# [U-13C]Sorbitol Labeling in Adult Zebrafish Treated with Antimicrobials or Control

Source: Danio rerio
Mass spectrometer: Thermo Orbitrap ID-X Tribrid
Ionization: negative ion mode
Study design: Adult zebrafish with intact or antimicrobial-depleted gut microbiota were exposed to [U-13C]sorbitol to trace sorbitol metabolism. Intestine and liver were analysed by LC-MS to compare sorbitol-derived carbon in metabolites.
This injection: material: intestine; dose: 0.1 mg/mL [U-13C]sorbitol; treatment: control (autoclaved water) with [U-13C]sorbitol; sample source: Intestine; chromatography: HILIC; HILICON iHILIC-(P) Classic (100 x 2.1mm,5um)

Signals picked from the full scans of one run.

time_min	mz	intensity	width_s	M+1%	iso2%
4.48	185.043	6.4e3	11	-	-
4.48	117.019	5.2e3	21	-	-
4.51	99.009	3.6e4	4	-	-
4.51	254.051	8.5e3	9	-	-
4.51	248.975	4.0e3	6	-	-
4.52	251.077	4.9e3	8	13	-
4.54	166.018	1.2e5	10	2	2
4.54	112.988	4.4e3	6	-	-
4.55	231.550	1.0e4	5	20	-
4.55	201.126	3.7e3	7	-	-
4.55	189.070	3.7e3	10	-	-
4.56	130.051	1.6e4	9	-	-
4.56	121.050	4.7e3	8	-	-
4.57	89.024	6.9e4	2	-	-
4.57	281.099	4.7e4	7	5	-
4.59	141.020	6.5e3	10	-	-
4.59	149.045	4.1e3	8	-	-
4.60	68.996	1.8e4	10	-	-
4.60	464.106	5.9e3	9	19	-
4.60	174.956	4.4e3	37	-	-
4.61	231.549	1.5e4	10	22	-
4.61	181.071	1.1e4	10	-	-
4.61	214.021	8.7e3	7	-	-
4.61	116.934	4.2e3	9	-	-
4.61	233.032	3.8e3	10	-	-
4.62	226.997	6.9e4	12	4	20
4.62	263.023	6.2e4	10	6	3
4.62	88.040	1.4e4	15	-	-
4.62	254.080	3.8e3	8	-	-
4.63	133.050	5.3e3	7	-	-
4.64	173.009	1.1e4	26	-	-
4.64	180.030	7.9e3	14	-	-
4.64	179.067	6.0e3	13	-	-
4.64	142.998	5.7e3	7	-	-
4.65	123.902	3.8e4	30	-	-
4.65	125.900	1.3e4	17	-	-
4.65	147.030	8.1e3	7	-	-
4.65	96.970	7.2e3	4	-	-
4.65	121.039	3.9e3	38	-	-
4.66	111.009	1.6e4	13	-	-
4.66	119.037	1.2e4	19	-	-
4.66	141.020	7.2e3	10	-	-
4.66	165.019	6.3e3	10	-	-
4.67	102.056	4.2e4	8	-	-
4.67	152.048	9.2e3	10	-	-
4.67	118.051	5.2e3	8	-	-
4.67	190.037	4.3e3	4	-	-
4.68	143.035	1.3e5	4	1	-
4.68	208.985	6.5e3	11	-	-
4.68	210.046	5.3e3	9	-	-
4.69	190.035	8.7e3	18	-	-
4.69	157.098	5.2e3	10	-	-
4.69	226.012	4.5e3	12	-	-
4.69	244.130	4.4e3	15	-	-
4.70	143.035	1.3e5	4	1	-
4.70	99.009	5.0e4	11	-	-
4.70	210.044	9.8e3	8	-	-
4.70	99.045	9.5e3	8	-	-
4.70	219.108	4.1e3	3	-	-
4.71	117.055	4.6e3	10	-	-
4.71	244.132	3.8e3	10	-	-
4.72	250.075	7.1e3	15	-	-
4.73	206.103	9.1e3	7	8	-
4.74	177.098	9.8e3	5	-	-
4.75	263.041	5.0e3	20	-	-
4.76	206.105	5.6e3	6	-	-
4.76	151.028	4.8e3	6	-	-
4.78	99.009	2.4e4	5	-	-
4.78	92.034	4.4e3	5	-	-
4.78	263.025	4.3e3	4	-	-
4.79	384.153	2.1e4	7	20	-
4.79	129.019	1.5e4	6	-	-
4.79	281.052	1.4e4	14	-	-
4.79	135.031	9.5e3	4	-	-
4.79	89.039	5.1e3	6	-	-
4.80	267.066	1.4e4	4	-	-
4.80	171.027	1.2e4	17	-	-
4.80	267.061	3.6e3	5	-	-
4.81	267.081	1.3e4	11	-	-
4.81	236.007	6.8e3	37	-	-
4.81	267.062	5.1e3	9	-	-
4.82	89.029	1.2e4	9	-	-
4.82	196.028	8.4e3	9	-	-
4.82	201.040	4.9e3	11	-	-
4.83	87.009	1.7e4	18	-	-
4.83	268.074	1.1e4	8	-	-
4.83	196.030	3.8e3	9	-	-
4.84	268.071	1.5e4	8	-	-
4.84	135.031	1.3e4	5	-	-
4.84	303.050	7.3e3	11	18	38
4.84	164.073	6.3e3	5	-	-
4.84	349.077	5.7e3	9	-	-
4.85	357.106	4.9e4	8	10	2
4.85	182.990	1.7e4	4	-	-
4.85	535.155	1.6e4	7	20	-
4.85	179.056	9.1e3	11	-	-
4.85	201.038	7.4e3	13	-	-
4.85	498.359	6.7e3	9	-	-
4.85	73.030	6.4e3	6	-	-
4.85	210.090	4.7e3	20	21	-
4.85	255.021	3.9e3	8	-	-
4.86	171.029	7.3e3	15	-	-
4.86	470.190	4.3e3	8	18	-
4.87	330.069	8.2e3	15	-	-
4.87	179.058	6.2e3	10	-	-
4.87	267.087	3.8e3	12	-	-
4.88	135.032	1.0e4	2	-	-
4.89	187.042	4.7e4	10	-	-
4.89	123.903	6.8e3	5	-	-
4.89	186.047	4.4e3	10	-	-
4.90	143.036	1.0e4	6	-	-
4.91	165.076	5.4e3	2	-	-
4.92	210.088	7.8e3	14	-	-
4.92	256.028	4.5e3	9	-	-
4.93	186.045	7.0e3	12	-	-
4.93	202.108	4.3e3	12	-	-
4.93	255.019	4.1e3	32	-	-
4.93	112.988	3.7e3	7	-	-
4.94	164.075	5.7e3	4	-	-
4.94	129.020	5.0e3	5	-	-
4.94	92.035	3.9e3	7	-	-
4.96	112.986	1.5e5	2	-	-
4.96	160.063	8.0e3	5	-	-
4.96	158.118	5.0e3	14	-	-
4.97	177.040	2.3e4	4	-	-
4.97	89.051	4.1e3	5	-	-
4.99	147.045	2.1e4	4	-	-
4.99	164.075	1.6e4	4	-	-
5.00	305.009	8.1e3	11	-	-
5.00	221.093	4.6e3	8	16	-
5.00	99.009	4.3e3	4	-	-
5.01	164.075	2.0e4	13	-	-
5.01	164.068	8.6e3	3	-	-
5.01	87.009	3.8e3	7	-	-
5.02	177.041	2.4e4	8	-	-
5.02	305.011	5.6e3	11	-	-
5.02	283.267	4.1e3	7	-	-
5.02	273.107	3.7e3	8	30	-
5.03	127.004	1.9e4	5	4	-
5.03	258.148	4.3e3	14	-	-
5.04	145.015	6.1e4	10	4	-
5.04	164.068	1.5e4	6	-	-
5.04	130.084	1.0e4	6	-	-
5.05	147.066	4.5e3	11	-	-
5.06	258.146	6.4e3	15	-	-
5.07	160.062	1.4e5	8	2	-
5.07	127.004	1.7e4	4	-	-
5.07	131.085	6.2e3	11	-	-
5.07	260.060	4.8e3	9	18	-
5.08	147.046	5.1e4	8	-	-
5.08	212.090	1.2e4	14	6	-
5.08	226.077	5.3e3	10	-	-
5.08	246.075	4.6e3	14	-	-
5.09	226.075	9.5e3	10	-	-
5.10	164.078	9.6e3	7	-	-
5.10	283.164	4.3e3	8	-	-
5.10	90.029	3.9e3	4	-	-
5.11	114.937	3.6e3	10	-	-
5.12	212.092	6.2e3	14	-	-
5.12	250.041	5.3e3	7	-	-
5.13	133.051	4.8e3	11	-	-
5.13	101.025	3.8e3	10	-	-
5.14	199.040	5.3e3	3	-	-
5.16	146.966	8.4e4	9	-	-
5.16	256.059	1.4e4	11	10	18
5.16	250.039	7.0e3	12	16	-
5.16	119.037	6.9e3	7	-	-
5.16	159.031	4.0e3	7	-	-
5.17	266.089	4.5e3	11	-	-
5.18	125.900	1.7e4	10	-	-
5.18	134.866	5.1e3	19	-	-
5.18	151.040	5.0e3	9	-	-
5.18	304.152	3.9e3	14	-	-
5.19	149.045	1.1e4	2	-	-
5.19	159.030	9.3e3	8	-	-
5.20	154.051	8.8e3	8	-	-
5.20	162.984	8.7e3	8	-	-
5.20	78.959	6.6e3	7	-	-
5.21	73.030	2.0e4	5	-	-
5.21	216.051	5.0e3	7	-	-
5.22	283.266	7.3e3	3	-	-
5.22	154.052	3.8e3	8	-	-
5.23	123.902	5.1e4	12	-	-
5.23	269.067	1.0e4	7	7	-
5.23	134.895	7.9e3	14	-	-
5.24	399.083	1.1e4	5	-	-
5.24	391.065	8.5e3	7	16	-
5.24	125.001	7.2e3	7	-	-
5.24	201.042	6.8e3	6	-	-
5.24	284.015	5.4e3	9	-	-
5.24	281.041	5.1e3	8	-	-
5.25	78.959	1.1e4	6	-	-
5.25	420.128	1.0e4	7	18	-
5.25	99.009	4.4e3	16	-	-
5.26	120.038	1.6e4	11	-	-
5.27	200.041	3.4e4	6	-	-
5.27	149.049	3.6e3	6	-	-
5.28	187.109	1.1e4	11	8	-
5.28	75.009	4.4e3	7	-	-
5.28	156.992	4.2e3	14	-	-
